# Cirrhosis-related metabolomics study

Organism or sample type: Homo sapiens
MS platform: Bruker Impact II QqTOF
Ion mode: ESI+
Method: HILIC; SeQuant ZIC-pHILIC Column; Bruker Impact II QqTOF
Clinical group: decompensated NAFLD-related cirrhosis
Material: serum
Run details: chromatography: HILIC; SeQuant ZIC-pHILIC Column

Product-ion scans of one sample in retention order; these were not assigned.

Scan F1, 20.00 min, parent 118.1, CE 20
picco 118.1: 999

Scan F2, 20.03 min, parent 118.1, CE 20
picco 118.1: 999

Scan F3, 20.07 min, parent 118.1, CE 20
picco 118.1: 999

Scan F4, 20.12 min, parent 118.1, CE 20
picco 118.1: 999

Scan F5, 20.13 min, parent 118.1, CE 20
picco 118.1: 999

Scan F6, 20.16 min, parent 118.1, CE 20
picco 118.1: 999

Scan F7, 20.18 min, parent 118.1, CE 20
picco 118.1: 999

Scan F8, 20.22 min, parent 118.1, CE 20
picco 118.1: 999

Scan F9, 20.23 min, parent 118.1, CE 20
picco 118.1: 999

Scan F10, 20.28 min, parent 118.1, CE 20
picco 118.1: 999

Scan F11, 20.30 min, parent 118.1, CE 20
picco 118.1: 999

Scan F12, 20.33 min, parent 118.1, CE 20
picco 118.1: 999

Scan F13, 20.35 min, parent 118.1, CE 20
picco 118.1: 999

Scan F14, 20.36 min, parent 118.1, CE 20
picco 118.1: 999

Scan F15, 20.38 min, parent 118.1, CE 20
picco 118.1: 999

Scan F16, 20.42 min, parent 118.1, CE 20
picco 118.1: 999

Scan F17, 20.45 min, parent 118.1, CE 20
picco 118.1: 999

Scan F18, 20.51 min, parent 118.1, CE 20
picco 118.1: 999

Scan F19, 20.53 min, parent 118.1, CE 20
picco 118.1: 999

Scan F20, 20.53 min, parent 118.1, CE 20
picco 118.1: 999

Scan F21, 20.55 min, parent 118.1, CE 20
picco 118.1: 999

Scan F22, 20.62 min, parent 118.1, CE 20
picco 118.1: 999

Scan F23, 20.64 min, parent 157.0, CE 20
picco 99.0: 999

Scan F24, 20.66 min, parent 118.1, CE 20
picco 118.1: 999

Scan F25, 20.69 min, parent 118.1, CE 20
picco 118.1: 999

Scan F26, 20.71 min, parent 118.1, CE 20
picco 118.1: 999

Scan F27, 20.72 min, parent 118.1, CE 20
picco 118.1: 999

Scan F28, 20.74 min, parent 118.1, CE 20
picco 118.1: 999

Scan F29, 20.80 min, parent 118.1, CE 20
picco 118.1: 999

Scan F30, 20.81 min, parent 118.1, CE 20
picco 118.1: 999

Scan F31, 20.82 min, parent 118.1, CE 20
picco 118.1: 999

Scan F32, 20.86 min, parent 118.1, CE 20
picco 118.1: 999

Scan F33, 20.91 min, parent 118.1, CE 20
picco 118.1: 999

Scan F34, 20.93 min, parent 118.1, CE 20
picco 118.1: 999

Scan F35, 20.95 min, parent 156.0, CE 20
picco 99.0: 999

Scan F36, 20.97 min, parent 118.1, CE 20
picco 118.1: 999

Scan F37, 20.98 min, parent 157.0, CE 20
picco 99.0: 999

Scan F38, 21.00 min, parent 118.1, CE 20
picco 118.1: 999

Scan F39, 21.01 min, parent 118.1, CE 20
picco 118.1: 999

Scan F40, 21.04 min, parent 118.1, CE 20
picco 118.1: 999

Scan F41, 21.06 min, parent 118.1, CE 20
picco 118.1: 999

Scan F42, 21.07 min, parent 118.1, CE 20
picco 118.1: 999

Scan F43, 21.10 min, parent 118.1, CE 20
picco 118.1: 999

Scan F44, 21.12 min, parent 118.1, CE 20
picco 118.1: 999

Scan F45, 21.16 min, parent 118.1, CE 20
picco 118.1: 999

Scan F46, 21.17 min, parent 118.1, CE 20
picco 118.1: 999

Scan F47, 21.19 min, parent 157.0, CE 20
picco 99.0: 999

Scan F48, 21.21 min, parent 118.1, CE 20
picco 118.1: 999

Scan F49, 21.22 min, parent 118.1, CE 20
picco 118.1: 999

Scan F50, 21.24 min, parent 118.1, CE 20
picco 118.1: 999

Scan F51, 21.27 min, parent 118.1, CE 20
picco 118.1: 999

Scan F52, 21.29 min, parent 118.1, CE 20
picco 118.1: 999

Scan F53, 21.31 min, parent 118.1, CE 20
picco 72.1: 323
picco 118.1: 999

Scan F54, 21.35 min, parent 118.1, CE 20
picco 118.1: 999

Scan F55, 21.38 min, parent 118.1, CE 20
picco 118.1: 999

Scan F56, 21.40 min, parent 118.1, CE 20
picco 72.1: 489
picco 118.1: 999

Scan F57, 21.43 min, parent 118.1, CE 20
picco 118.1: 999

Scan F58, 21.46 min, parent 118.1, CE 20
picco 118.1: 999

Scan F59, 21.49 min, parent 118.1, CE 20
picco 118.1: 999

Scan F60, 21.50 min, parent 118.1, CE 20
picco 118.1: 999

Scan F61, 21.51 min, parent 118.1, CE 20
picco 118.1: 999

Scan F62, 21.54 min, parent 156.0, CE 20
picco 99.0: 999

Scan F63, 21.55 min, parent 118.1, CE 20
picco 118.1: 999

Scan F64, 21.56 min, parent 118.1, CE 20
picco 118.1: 999

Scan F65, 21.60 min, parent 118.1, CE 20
picco 118.1: 999

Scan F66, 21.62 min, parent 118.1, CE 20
picco 118.1: 999

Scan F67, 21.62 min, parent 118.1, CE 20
picco 118.1: 999

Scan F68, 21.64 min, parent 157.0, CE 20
picco 99.0: 999

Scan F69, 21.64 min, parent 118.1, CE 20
picco 118.1: 999

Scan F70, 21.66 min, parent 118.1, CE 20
picco 118.1: 999

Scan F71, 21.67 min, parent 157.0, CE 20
picco 99.0: 999

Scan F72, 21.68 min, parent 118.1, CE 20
picco 118.1: 999

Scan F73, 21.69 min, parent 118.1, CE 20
picco 118.1: 999

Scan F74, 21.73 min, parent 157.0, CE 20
picco 99.0: 999

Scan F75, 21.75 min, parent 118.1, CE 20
picco 118.1: 999

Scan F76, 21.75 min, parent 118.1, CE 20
picco 118.1: 999

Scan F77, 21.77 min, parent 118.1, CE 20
picco 118.1: 999

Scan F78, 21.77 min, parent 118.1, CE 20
picco 118.1: 999

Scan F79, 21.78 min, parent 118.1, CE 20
picco 118.1: 999

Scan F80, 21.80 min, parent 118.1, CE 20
picco 118.1: 999

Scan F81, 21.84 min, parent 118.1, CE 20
picco 118.1: 999

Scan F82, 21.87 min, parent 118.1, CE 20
picco 118.1: 999

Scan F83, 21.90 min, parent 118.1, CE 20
picco 118.1: 999

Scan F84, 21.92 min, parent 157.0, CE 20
picco 99.0: 999

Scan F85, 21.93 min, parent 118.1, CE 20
picco 118.1: 999

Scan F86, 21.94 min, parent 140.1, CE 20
picco 83.0: 999

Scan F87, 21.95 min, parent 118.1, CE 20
picco 118.1: 999

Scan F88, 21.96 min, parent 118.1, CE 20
picco 118.1: 999

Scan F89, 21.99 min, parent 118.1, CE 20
picco 72.1: 367
picco 118.1: 999

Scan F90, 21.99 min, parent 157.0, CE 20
picco 99.0: 999

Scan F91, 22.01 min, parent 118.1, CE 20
picco 118.1: 999

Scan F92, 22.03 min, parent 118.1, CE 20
picco 118.1: 999

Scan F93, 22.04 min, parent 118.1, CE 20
picco 118.1: 999

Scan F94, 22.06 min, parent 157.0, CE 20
picco 99.0: 999

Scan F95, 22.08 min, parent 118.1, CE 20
picco 118.1: 999

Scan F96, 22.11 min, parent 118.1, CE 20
picco 118.1: 999

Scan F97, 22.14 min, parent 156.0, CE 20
picco 99.0: 999

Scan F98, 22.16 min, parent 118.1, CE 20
picco 118.1: 999

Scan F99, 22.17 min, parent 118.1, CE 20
picco 118.1: 999

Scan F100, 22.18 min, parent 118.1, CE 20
picco 118.1: 999
